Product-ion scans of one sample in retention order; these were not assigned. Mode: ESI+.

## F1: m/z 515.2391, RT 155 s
pk 146.874 5
pk 148.890 6
pk 153.000 2
pk 195.036 3
pk 217.016 3
pk 232.983 37
pk 250.991 9
pk 321.202 1
pk 321.217 1
pk 385.283 4
pk 385.303 4
pk 411.212 13
pk 453.225 3
pk 455.148 4
pk 497.326 5
pk 515.236 100

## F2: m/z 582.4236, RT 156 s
pk 104.106 3
pk 184.073 12
pk 341.293 2
pk 459.224 5
pk 461.229 3
pk 506.369 8
pk 520.266 6
pk 522.255 3
pk 524.371 100
pk 582.421 10

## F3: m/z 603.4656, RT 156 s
pk 59.063 9
pk 184.072 7
pk 321.211 100
pk 348.290 39
pk 395.163 11
pk 473.387 8
pk 504.339 8
pk 505.308 12
pk 541.232 4
pk 542.221 4
pk 585.432 33
pk 603.464 74

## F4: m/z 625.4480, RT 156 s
pk 104.108 12
pk 116.969 8
pk 195.031 3
pk 237.082 14
pk 300.303 8
pk 371.225 33
pk 431.202 5
pk 503.172 16
pk 507.297 10
pk 525.363 43
pk 526.355 11
pk 526.383 29
pk 549.379 5
pk 563.323 17
pk 565.242 17
pk 565.258 100
pk 566.253 22
pk 607.392 17
pk 625.443 84

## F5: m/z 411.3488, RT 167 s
pk 149.022 7
pk 150.026 3
pk 217.016 100
pk 353.272 4
pk 394.241 4

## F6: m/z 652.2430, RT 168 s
pk 184.093 3
pk 635.284 100

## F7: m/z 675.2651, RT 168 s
pk 267.119 5
pk 323.175 3
pk 323.196 2
pk 324.185 4
pk 433.189 6
pk 471.247 8
pk 472.240 3
pk 490.235 2
pk 490.265 9
pk 527.311 1
pk 528.297 5
pk 528.322 5
pk 545.330 4
pk 546.307 19
pk 602.378 1
pk 658.452 10
pk 675.262 100

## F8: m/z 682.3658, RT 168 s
pk 184.075 2
pk 295.199 2
pk 314.271 1
pk 315.277 4
pk 333.286 12
pk 350.760 13
pk 351.262 12
pk 351.283 4
pk 351.767 4
pk 352.256 6
pk 353.262 1
pk 401.202 3
pk 515.388 1
pk 515.901 3
pk 516.389 5
pk 516.411 4
pk 516.904 11
pk 516.935 2
pk 517.411 3
pk 525.173 4
pk 581.245 20
pk 622.331 8
pk 637.276 1
pk 637.301 9
pk 682.361 100

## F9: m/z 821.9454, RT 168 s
pk 353.270 21
pk 353.281 3
pk 492.189 2
pk 581.236 8
pk 581.262 20
pk 635.485 3
pk 637.306 100
pk 637.343 3
pk 654.335 26
pk 656.800 6
pk 656.811 23
pk 659.289 100
pk 759.471 9

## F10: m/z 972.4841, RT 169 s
pk 581.246 12
pk 637.294 100
pk 642.329 8
pk 654.327 4

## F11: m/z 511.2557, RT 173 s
pk 184.072 4
pk 195.043 3
pk 213.004 8
pk 353.268 7
pk 377.198 28
pk 390.973 18
pk 391.211 2
pk 451.234 100
pk 511.255 37

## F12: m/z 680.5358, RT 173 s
pk 184.075 13
pk 231.142 10
pk 239.231 11
pk 240.243 15
pk 241.241 9
pk 257.254 4
pk 313.276 43
pk 314.279 52
pk 315.280 30
pk 331.286 77
pk 332.287 100
pk 333.292 70
pk 348.315 27
pk 349.313 44
pk 350.258 90
pk 350.317 33
pk 350.343 5
pk 387.237 11
pk 495.408 9
pk 513.252 4
pk 515.400 85
pk 515.436 6
pk 615.227 5
pk 620.259 4
pk 644.283 4
pk 663.420 9
pk 663.452 8
pk 680.526 11

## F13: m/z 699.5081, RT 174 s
pk 195.037 1
pk 295.196 29
pk 313.207 6
pk 313.225 1
pk 319.247 1
pk 351.223 2
pk 369.113 3
pk 369.243 33
pk 369.292 2
pk 369.317 2
pk 387.245 23
pk 429.246 2
pk 461.268 2
pk 461.294 1
pk 565.244 3
pk 575.254 2
pk 607.462 26
pk 625.474 42
pk 639.279 1
pk 699.512 100

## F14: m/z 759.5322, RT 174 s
pk 184.076 3
pk 295.195 29
pk 313.204 4
pk 369.232 9
pk 387.243 5
pk 429.252 100
pk 430.100 2
pk 607.464 8
pk 625.481 9
pk 699.510 29
pk 759.533 87

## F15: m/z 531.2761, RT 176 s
pk 111.050 1
pk 117.070 2
pk 119.085 50
pk 133.066 9
pk 135.086 2
pk 195.032 2
pk 201.042 1
pk 211.100 1
pk 243.100 2
pk 263.126 10
pk 279.119 1
pk 295.127 1
pk 307.121 2
pk 337.237 3
pk 397.199 10
pk 411.179 6
pk 472.279 4
pk 531.274 100

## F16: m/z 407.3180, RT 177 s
pk 59.062 5
pk 116.971 7
pk 117.078 9
pk 195.031 4
pk 208.032 14
pk 315.286 23
pk 347.975 4
pk 372.318 24
pk 407.318 100

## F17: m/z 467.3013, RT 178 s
pk 155.010 4
pk 294.315 17
pk 295.319 100
pk 312.327 8
pk 313.330 47
pk 392.294 2
pk 393.297 11
pk 424.292 4
pk 449.322 47

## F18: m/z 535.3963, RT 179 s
pk 100.114 1
pk 195.033 53
pk 238.999 6
pk 256.971 4
pk 302.290 2
pk 341.104 15
pk 363.349 13
pk 374.885 8
pk 394.340 47
pk 414.942 8
pk 414.972 11
pk 440.155 6
pk 474.297 9
pk 475.298 23
pk 504.280 12
pk 517.336 31
pk 517.365 20
pk 518.372 3
pk 526.890 3
pk 535.394 100

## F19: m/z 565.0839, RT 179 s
pk 116.968 3
pk 195.035 28
pk 268.951 4
pk 294.317 3
pk 310.996 5
pk 329.006 14
pk 353.042 4
pk 371.054 100
pk 443.220 5
pk 444.228 13
pk 462.236 4
pk 466.325 8
pk 504.276 5
pk 505.273 19
pk 565.084 7

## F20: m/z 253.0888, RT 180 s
pk 59.063 45
pk 88.937 2
pk 114.953 3
pk 116.968 75
pk 134.979 6
pk 152.990 2
pk 195.036 100
pk 253.089 11

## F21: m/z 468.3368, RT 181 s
pk 62.063 1
pk 155.009 1
pk 283.176 1
pk 294.316 8
pk 295.318 5
pk 296.321 15
pk 312.327 3
pk 313.330 2
pk 314.333 7
pk 327.324 1
pk 393.294 1
pk 394.299 2
pk 425.300 6
pk 450.326 13
pk 468.337 100

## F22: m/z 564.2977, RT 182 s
pk 161.961 5
pk 235.999 2
pk 443.223 54
pk 461.232 12
pk 504.274 100
pk 564.295 38

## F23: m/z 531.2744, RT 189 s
pk 91.056 1
pk 111.043 1
pk 117.067 1
pk 119.085 49
pk 129.054 1
pk 133.064 9
pk 135.082 1
pk 177.089 2
pk 235.148 2
pk 243.102 1
pk 261.112 1
pk 263.129 11
pk 307.121 9
pk 379.289 1
pk 397.201 8
pk 411.177 5
pk 531.272 100

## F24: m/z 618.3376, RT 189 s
pk 88.077 28
pk 119.086 26
pk 119.100 4
pk 133.066 18
pk 161.132 12
pk 177.098 7
pk 229.144 22
pk 233.075 4
pk 235.150 8
pk 243.108 7
pk 263.129 12
pk 305.289 4
pk 339.290 16
pk 390.261 15
pk 397.197 32
pk 411.161 6
pk 464.219 7
pk 477.392 14
pk 477.415 13
pk 478.002 5
pk 494.204 9
pk 512.215 5
pk 529.636 4
pk 531.271 100
pk 531.300 16
pk 556.194 17
pk 573.326 21
pk 600.395 21

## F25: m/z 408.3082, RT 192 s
pk 59.062 4
pk 81.019 13
pk 94.029 6
pk 149.024 17
pk 150.090 5
pk 164.106 6
pk 167.035 4
pk 178.117 5
pk 179.129 3
pk 192.136 7
pk 195.123 13
pk 206.117 3
pk 206.151 6
pk 220.169 7
pk 221.175 58
pk 222.183 8
pk 236.167 3
pk 248.163 6
pk 249.168 5
pk 250.178 100
pk 266.173 39
pk 309.038 5
pk 362.301 17
pk 373.312 4
pk 391.282 6
pk 391.350 10
pk 406.289 18
pk 408.310 96

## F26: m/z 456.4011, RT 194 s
pk 59.062 6
pk 100.112 100
pk 149.026 5
pk 155.011 7
pk 232.985 7
pk 292.021 12
pk 295.199 9
pk 316.913 5
pk 321.209 19
pk 322.215 37
pk 323.216 5
pk 327.084 7
pk 330.924 6
pk 340.225 8
pk 341.303 9
pk 344.935 17
pk 358.948 5
pk 358.959 6
pk 374.985 5
pk 383.149 7
pk 396.250 6
pk 396.268 13
pk 398.322 10
pk 421.271 24
pk 439.203 24
pk 439.245 6
pk 454.882 9
pk 456.406 80

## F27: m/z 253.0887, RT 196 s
pk 59.063 47
pk 88.937 3
pk 114.954 3
pk 116.968 77
pk 134.979 5
pk 152.991 3
pk 195.036 100
pk 253.089 10

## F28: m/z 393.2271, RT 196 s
pk 100.116 3
pk 116.966 11
pk 149.023 83
pk 151.029 9
pk 151.041 4
pk 167.042 25
pk 172.121 18
pk 195.038 56
pk 295.232 12
pk 350.993 6
pk 352.321 100

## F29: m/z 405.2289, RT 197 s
pk 59.062 5
pk 116.967 5
pk 195.036 22
pk 217.012 1
pk 295.237 3
pk 314.276 4
pk 323.229 17
pk 328.301 3
pk 345.206 12
pk 370.318 3
pk 405.228 100

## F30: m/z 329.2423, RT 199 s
pk 57.072 3
pk 59.063 3
pk 62.062 10
pk 67.058 2
pk 71.088 2
pk 233.029 2
pk 252.995 5
pk 311.321 6
pk 312.295 25
pk 329.241 100

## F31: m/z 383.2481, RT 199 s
pk 309.211 3
pk 323.225 100
pk 341.235 15
pk 383.251 18

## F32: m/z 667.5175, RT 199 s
pk 309.205 19
pk 309.242 2
pk 323.224 25
pk 323.244 4
pk 324.241 2
pk 327.220 4
pk 341.224 1
pk 367.285 1
pk 383.245 4
pk 383.252 3
pk 563.265 3
pk 607.495 30
pk 665.385 1
pk 667.512 100

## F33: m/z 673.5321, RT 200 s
pk 195.035 5
pk 328.309 2
pk 329.193 3
pk 329.241 100
pk 329.323 2
pk 367.280 13
pk 389.264 3
pk 520.003 8
pk 548.028 7
pk 560.070 9
pk 573.319 4
pk 574.337 4
pk 574.385 8
pk 574.413 11
pk 613.244 6
pk 673.533 53

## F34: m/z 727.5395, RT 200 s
pk 309.210 18
pk 323.228 18
pk 327.221 4
pk 341.242 3
pk 367.271 3
pk 383.249 10
pk 441.984 3
pk 442.991 3
pk 443.268 21
pk 443.303 3
pk 607.497 19
pk 667.519 100
pk 668.515 5
pk 727.531 10

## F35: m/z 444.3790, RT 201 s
pk 59.063 71
pk 100.113 17
pk 309.212 2
pk 310.213 8
pk 311.296 2
pk 323.224 3
pk 324.230 14
pk 384.251 6
pk 427.301 2
pk 444.379 100

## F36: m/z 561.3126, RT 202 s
pk 195.037 4
pk 217.018 100
pk 367.283 7
pk 367.320 2
pk 414.302 3
pk 441.201 5
pk 457.161 3
pk 481.222 4
pk 499.171 5
pk 501.115 6
pk 501.155 3
pk 501.191 3
pk 501.305 2
pk 561.305 32

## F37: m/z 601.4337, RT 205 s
pk 59.063 9
pk 116.967 1
pk 128.954 1
pk 195.035 1
pk 217.037 1
pk 256.963 1
pk 336.290 6
pk 413.318 17
pk 416.251 2
pk 455.333 1
pk 481.218 11
pk 499.217 2
pk 499.252 2
pk 525.359 2
pk 525.380 5
pk 539.307 1
pk 541.236 2
pk 541.318 4
pk 541.376 1
pk 543.385 8
pk 543.413 1
pk 565.264 5
pk 565.367 1
pk 601.433 100

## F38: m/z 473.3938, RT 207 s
pk 59.060 2
pk 59.065 5
pk 88.077 57
pk 116.969 11
pk 134.985 2
pk 195.036 57
pk 237.082 30
pk 279.094 55
pk 279.194 3
pk 293.011 1
pk 353.185 3
pk 353.228 13
pk 353.244 10
pk 412.969 13
pk 413.051 2
pk 413.201 6
pk 413.254 31
pk 413.276 11
pk 456.376 5
pk 473.391 100

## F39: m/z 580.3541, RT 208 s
pk 116.968 12
pk 134.978 4
pk 152.988 5
pk 184.075 9
pk 195.035 100
pk 195.059 5
pk 395.352 8
pk 395.371 2
pk 400.045 3
pk 460.243 2
pk 520.268 7
pk 562.342 2
pk 580.349 32

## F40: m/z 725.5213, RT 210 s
pk 88.076 36
pk 133.086 3
pk 184.071 27
pk 195.043 10
pk 627.519 31
pk 628.480 6
pk 725.516 100

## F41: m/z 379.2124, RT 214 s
pk 71.086 12
pk 101.061 10
pk 112.922 6
pk 149.024 54
pk 154.930 15
pk 154.945 3
pk 172.946 5
pk 185.090 7
pk 195.038 8
pk 196.947 10
pk 201.047 6
pk 202.055 8
pk 214.953 100
pk 217.024 17
pk 256.964 22
pk 258.961 27
pk 258.978 7
pk 279.088 4
pk 279.102 24
pk 280.096 84
pk 298.014 7
pk 316.926 7
pk 318.975 20
pk 318.995 19
pk 344.303 13
pk 344.319 13

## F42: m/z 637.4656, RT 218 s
pk 55.057 1
pk 73.070 1
pk 89.059 3
pk 100.107 1
pk 116.968 1
pk 133.089 9
pk 177.112 2
pk 195.042 3
pk 221.140 3
pk 279.093 7
pk 385.363 3
pk 393.080 4
pk 429.413 3
pk 443.247 11
pk 481.228 6
pk 496.411 9
pk 499.226 4
pk 525.215 2
pk 547.212 2
pk 555.264 9
pk 575.205 9
pk 575.310 9
pk 577.300 6
pk 579.410 7
pk 581.247 10
pk 628.957 17
pk 628.975 7
pk 637.468 100

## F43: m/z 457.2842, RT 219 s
pk 85.030 3
pk 232.983 3
pk 307.226 3
pk 314.988 2
pk 322.206 2
pk 323.225 100
pk 341.236 12
pk 396.975 3
pk 396.992 7
pk 397.262 17
pk 457.284 74

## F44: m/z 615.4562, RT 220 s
pk 89.060 2
pk 117.090 3
pk 124.084 3
pk 133.084 19
pk 177.109 7
pk 195.038 5
pk 217.018 4
pk 421.325 5
pk 480.799 8
pk 481.208 25
pk 481.228 37
pk 490.063 19
pk 495.223 14
pk 555.254 86
pk 606.945 35
pk 606.984 9
pk 615.449 100

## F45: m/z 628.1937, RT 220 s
pk 177.116 6
pk 207.031 16
pk 223.065 28
pk 241.077 5
pk 267.002 19
pk 281.050 33
pk 297.083 13
pk 341.015 21
pk 355.070 100
pk 371.100 81
pk 371.131 5
pk 389.106 13
pk 415.250 7
pk 429.095 22
pk 430.198 3
pk 445.123 24
pk 574.377 6
pk 611.223 6
pk 628.200 56

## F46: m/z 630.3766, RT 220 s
pk 100.113 20
pk 119.089 7
pk 223.060 3
pk 263.122 2
pk 282.049 5
pk 283.050 4
pk 297.092 2
pk 343.014 5
pk 355.056 4
pk 355.073 16
pk 356.056 3
pk 356.072 9
pk 357.070 27
pk 371.092 5
pk 371.120 5
pk 372.098 4
pk 373.097 11
pk 373.108 10
pk 397.201 12
pk 401.319 12
pk 427.029 4
pk 431.074 2
pk 447.132 3
pk 510.295 3
pk 517.014 5
pk 531.270 53
pk 570.220 9
pk 630.378 100

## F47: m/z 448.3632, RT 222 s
pk 57.072 4
pk 59.064 2
pk 75.046 3
pk 116.964 2
pk 129.054 15
pk 147.064 3
pk 195.037 9
pk 196.039 7
pk 253.089 3
pk 254.094 5
pk 265.247 2
pk 267.266 7
pk 285.275 4
pk 341.307 86
pk 341.816 4
pk 367.351 3
pk 383.316 4
pk 395.308 2
pk 395.320 11
pk 413.329 100
pk 431.331 63
pk 448.364 46

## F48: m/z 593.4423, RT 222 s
pk 89.061 9
pk 133.084 7
pk 184.074 17
pk 195.032 5
pk 399.269 6
pk 491.436 4
pk 519.254 4
pk 576.421 2
pk 576.453 9
pk 584.925 22
pk 593.439 100

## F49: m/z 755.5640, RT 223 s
pk 323.225 27
pk 341.243 3
pk 379.250 1
pk 379.266 1
pk 397.269 47
pk 415.272 18
pk 462.264 3
pk 471.285 1
pk 480.277 12
pk 489.306 6
pk 498.280 2
pk 561.322 1
pk 591.278 2
pk 663.524 25
pk 681.532 28
pk 738.549 7
pk 755.567 100

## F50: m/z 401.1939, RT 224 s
pk 119.086 1
pk 141.050 1
pk 267.265 1
pk 289.068 13
pk 289.091 2
pk 341.300 2
pk 365.307 3
pk 383.328 3
pk 401.193 100

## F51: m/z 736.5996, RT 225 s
pk 245.158 5
pk 267.267 8
pk 268.272 8
pk 269.275 3
pk 323.225 7
pk 341.304 38
pk 342.308 44
pk 343.310 28
pk 359.315 46
pk 360.318 70
pk 361.321 38
pk 376.341 23
pk 377.345 41
pk 378.289 98
pk 378.348 27
pk 378.792 4
pk 415.271 6
pk 557.443 100
pk 557.946 5
pk 736.595 13

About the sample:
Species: Mus musculus
Method: QTOF positive mode
Time: 36 weeks of age
Strain: BL6 (C57BL/6J)
Genotype: wild type
Treatment: control diet
Material: sciatic nerve
Dataset: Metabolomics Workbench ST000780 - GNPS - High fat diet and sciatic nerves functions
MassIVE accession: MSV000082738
